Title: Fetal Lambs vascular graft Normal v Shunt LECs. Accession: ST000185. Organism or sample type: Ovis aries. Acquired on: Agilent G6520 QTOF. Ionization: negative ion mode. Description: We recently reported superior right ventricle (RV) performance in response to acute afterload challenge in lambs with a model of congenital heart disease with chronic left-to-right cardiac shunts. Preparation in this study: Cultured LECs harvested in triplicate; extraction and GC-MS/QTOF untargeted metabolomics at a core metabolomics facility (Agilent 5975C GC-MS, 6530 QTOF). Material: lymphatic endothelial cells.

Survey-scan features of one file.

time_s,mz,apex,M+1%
263,412.843,1.2e3,-
263,994.031,1.1e3,-
263,185.149,8.2e2,-
264,280.238,1.5e3,-
265,544.963,1.6e3,-
266,339.210,1.4e3,-
266,482.938,8.5e2,-
267,388.817,9.9e2,-
267,380.971,8.4e2,-
268,235.182,1.3e3,-
268,170.835,1.0e3,-
269,323.219,8.3e2,-
270,883.001,1.2e3,-
270,253.217,1.1e3,-
270,253.021,9.2e2,-
270,241.973,9.1e2,-
270,176.985,9.1e2,-
270,156.956,8.2e2,-
272,278.944,1.3e3,-
272,498.877,9.6e2,-
272,470.898,8.7e2,-
273,337.232,1.3e3,-
273,434.883,1.0e3,-
273,396.217,9.9e2,-
273,330.980,9.9e2,-
273,181.002,8.9e2,-
273,365.014,8.3e2,-
273,432.907,8.0e2,-
274,184.960,1.1e3,-
274,145.049,9.2e2,-
275,192.885,1.4e3,-
275,319.231,1.3e3,-
275,339.208,1.2e3,-
275,252.902,1.1e3,-
275,484.936,9.4e2,-
275,256.900,8.9e2,-
275,299.255,8.6e2,-
275,344.974,8.3e2,-
276,420.863,8.8e2,-
276,223.023,8.5e2,-
